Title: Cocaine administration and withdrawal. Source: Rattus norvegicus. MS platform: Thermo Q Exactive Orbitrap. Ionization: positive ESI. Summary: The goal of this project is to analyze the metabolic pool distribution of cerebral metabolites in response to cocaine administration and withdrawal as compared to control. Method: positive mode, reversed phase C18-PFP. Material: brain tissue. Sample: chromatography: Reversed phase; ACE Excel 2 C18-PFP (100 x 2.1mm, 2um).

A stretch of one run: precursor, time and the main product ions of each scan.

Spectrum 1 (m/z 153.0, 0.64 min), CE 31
mz: 60.0, 83.5, 84.9, 91.4, 95.0, 99.2, 109.1, 111.2, 114.2, 120.8, 123.7, 124.4, 125.1, 134.1, 135.2, 143.8
Relative intensity: 50, 9, 20, 6, 50, 43, 22, 31, 21, 20, 59, 35, 42, 65, 100, 53

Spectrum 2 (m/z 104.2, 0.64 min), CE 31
mz: 60.1, 61.1, 104.2
Relative intensity: 100, 5, 61

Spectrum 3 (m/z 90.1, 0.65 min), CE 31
mz: 61.6, 72.1
Relative intensity: 6, 100

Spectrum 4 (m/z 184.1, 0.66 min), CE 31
mz: 60.2, 86.1, 87.2, 125.1, 166.1
Relative intensity: 14, 100, 5, 29, 4

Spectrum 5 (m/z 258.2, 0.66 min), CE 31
mz: 104.1
Relative intensity: 100

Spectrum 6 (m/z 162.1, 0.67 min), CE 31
mz: 60.1, 85.1, 102.2, 103.1
Relative intensity: 97, 6, 33, 100

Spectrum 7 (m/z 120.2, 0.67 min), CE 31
mz: 74.1, 102.1
Relative intensity: 100, 97

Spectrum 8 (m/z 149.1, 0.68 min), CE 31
mz: 102.1, 130.1, 131.0
Relative intensity: 20, 100, 14

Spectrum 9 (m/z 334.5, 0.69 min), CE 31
mz: 99.1, 148.0, 163.0, 172.0, 173.0, 261.1
Relative intensity: 6, 6, 6, 7, 15, 100

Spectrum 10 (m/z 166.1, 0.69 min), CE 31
mz: 56.2, 74.1, 75.1, 102.1, 131.0, 147.9, 149.0
Relative intensity: 7, 38, 100, 5, 7, 7, 76

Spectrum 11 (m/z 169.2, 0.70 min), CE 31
mz: 56.2, 74.1, 77.1, 78.1, 102.1, 134.1, 151.1, 152.1
Relative intensity: 7, 44, 22, 100, 4, 6, 26, 75

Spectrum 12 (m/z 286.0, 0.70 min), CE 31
mz: 268.0
Relative intensity: 100

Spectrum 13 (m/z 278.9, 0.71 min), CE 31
mz: 261.0
Relative intensity: 100

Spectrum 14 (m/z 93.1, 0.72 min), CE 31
mz: 57.1, 75.2
Relative intensity: 7, 100

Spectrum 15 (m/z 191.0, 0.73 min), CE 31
mz: 75.1, 93.1, 99.0
Relative intensity: 7, 100, 11

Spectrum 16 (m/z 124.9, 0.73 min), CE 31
mz: 57.2, 58.2, 67.1, 68.2, 69.0, 79.4, 80.5, 81.3, 82.1, 84.1, 95.1, 96.2, 97.2, 106.1, 107.2, 109.1, 125.1
Relative intensity: 15, 6, 11, 10, 18, 8, 12, 17, 25, 5, 11, 30, 100, 60, 97, 7, 9

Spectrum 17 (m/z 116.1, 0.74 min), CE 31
mz: 70.1
Relative intensity: 100

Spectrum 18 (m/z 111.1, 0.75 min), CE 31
mz: 55.3, 69.1, 81.2, 82.9, 111.0
Relative intensity: 46, 32, 37, 29, 100

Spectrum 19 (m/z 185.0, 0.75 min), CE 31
mz: 75.1, 93.1, 167.2
Relative intensity: 4, 100, 6

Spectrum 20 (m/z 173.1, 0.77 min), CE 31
mz: 99.0
Relative intensity: 100

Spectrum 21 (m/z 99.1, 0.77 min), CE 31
mz: 57.0, 71.2, 81.2, 99.1
Relative intensity: 6, 30, 100, 24

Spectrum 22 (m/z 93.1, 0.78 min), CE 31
mz: 57.1, 75.2
Relative intensity: 9, 100

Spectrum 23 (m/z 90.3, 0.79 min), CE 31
mz: 61.6, 72.2, 73.2
Relative intensity: 7, 100, 5

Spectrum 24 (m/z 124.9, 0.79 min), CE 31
mz: 55.1, 68.1, 69.2, 79.1, 81.2, 82.2, 83.2, 96.1, 97.1, 97.9, 106.1, 107.1, 108.1, 109.1, 125.1
Relative intensity: 4, 8, 18, 7, 35, 24, 21, 21, 100, 10, 21, 97, 13, 4, 19

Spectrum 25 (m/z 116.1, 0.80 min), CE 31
mz: 70.1
Relative intensity: 100

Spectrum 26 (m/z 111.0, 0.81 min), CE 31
mz: 55.2, 67.2, 68.1, 69.2, 81.3, 82.1, 83.1, 84.2, 93.1, 111.2
Relative intensity: 8, 28, 14, 76, 4, 16, 100, 6, 79, 4

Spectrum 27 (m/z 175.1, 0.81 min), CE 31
mz: 112.1, 129.0, 157.1
Relative intensity: 100, 79, 25

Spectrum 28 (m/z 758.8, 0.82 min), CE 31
mz: 251.1, 252.9, 281.3, 343.1, 415.0, 429.1, 504.1, 637.3, 661.1
Relative intensity: 27, 45, 27, 46, 50, 17, 100, 38, 68

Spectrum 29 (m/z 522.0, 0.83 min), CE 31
mz: 324.4, 325.1, 342.9, 485.9, 486.8, 504.7
Relative intensity: 8, 56, 7, 17, 100, 12

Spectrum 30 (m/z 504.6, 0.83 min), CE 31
mz: 237.2, 289.2, 325.1, 341.1, 347.2, 358.1, 389.4, 391.3, 397.2, 397.9, 406.0, 412.2, 425.6, 429.8, 433.4, 443.9, 445.4, 477.1, 484.4, 486.4, 487.1, 489.1
Relative intensity: 8, 10, 100, 8, 4, 17, 13, 7, 5, 9, 6, 9, 7, 17, 5, 7, 7, 5, 7, 45, 15, 14
